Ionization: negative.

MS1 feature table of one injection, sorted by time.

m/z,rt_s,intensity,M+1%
519.070,168,2.1e5,-
101.061,168,2.1e5,-
75.009,168,1.6e5,-
448.079,168,5.2e4,-
395.101,169,2.7e5,-
418.081,169,2.2e5,14
466.089,169,2.1e5,-
449.076,169,2.0e5,20
468.090,169,1.4e5,-
486.125,169,8.2e4,-
394.105,169,6.8e4,-
478.102,169,5.3e4,-
190.055,169,1.4e5,-
473.073,169,7.9e4,-
254.698,169,6.0e4,-
186.041,171,1.0e5,-
157.015,171,5.6e4,-
121.030,172,5.7e5,-
419.065,172,4.8e5,19
390.074,172,1.6e5,-
929.208,172,1.5e5,36
309.010,172,1.3e5,-
897.183,172,1.0e5,32
418.069,172,9.4e4,-
928.212,172,6.9e4,-
445.079,172,6.5e4,17
231.032,172,6.1e4,-
417.085,172,5.7e4,-
393.086,172,4.6e4,-
308.013,172,4.5e4,-
896.186,172,4.4e4,-
143.035,174,1.1e5,-
868.192,175,4.8e4,-
392.073,176,9.9e4,-
869.189,177,1.0e5,32
915.193,177,5.8e4,-
527.069,177,5.4e4,-
439.091,178,8.9e4,20
186.114,180,5.7e4,-
122.033,180,4.3e4,-
131.035,181,2.4e5,-
435.060,181,2.1e5,-
353.050,181,1.7e5,23
367.089,181,1.1e5,-
366.352,183,6.4e4,-
260.050,184,1.5e5,-
130.931,184,1.0e5,-
176.039,184,8.3e4,-
564.128,184,7.5e4,-
123.902,184,5.7e4,-
565.124,186,2.6e5,27
379.053,186,1.1e5,-
187.025,186,4.1e5,8
196.062,186,1.4e5,-
88.988,186,9.9e4,-
434.064,186,5.9e4,-
114.936,186,5.8e4,-
159.030,186,5.0e4,-
132.930,186,4.9e4,-
283.058,187,8.3e4,-
186.017,187,4.7e4,-
204.982,187,4.5e4,-
236.005,190,1.3e5,-
235.047,190,5.0e4,-
175.042,190,4.6e4,-
378.074,192,3.1e5,-
238.073,192,3.1e5,11
244.047,192,2.9e5,-
307.085,192,2.3e5,12
380.073,192,1.6e5,23
208.986,192,1.4e5,-
174.041,192,1.3e5,-
365.037,192,1.2e5,18
253.020,192,9.8e4,-
390.086,192,8.0e4,-
293.069,192,6.8e4,-
306.089,192,4.7e4,-
193.053,192,4.4e4,-
507.108,192,4.2e4,-
119.035,194,1.5e5,-
185.057,194,5.0e4,-
127.004,195,3.7e5,-
90.028,195,1.0e5,-
289.102,195,6.5e4,25
335.080,196,4.9e5,-
334.084,196,1.1e5,-
188.021,197,1.6e5,-
182.046,197,6.9e4,-
75.009,198,5.2e5,-
87.045,198,1.5e5,-
147.019,198,8.9e4,-
145.008,198,5.2e4,-
168.067,200,7.1e4,-
144.968,200,4.6e4,-
209.062,200,4.2e4,-
127.004,201,4.0e5,8
202.012,201,3.6e5,-
349.059,201,3.1e5,-
121.041,201,8.0e4,-
336.083,201,6.3e4,28
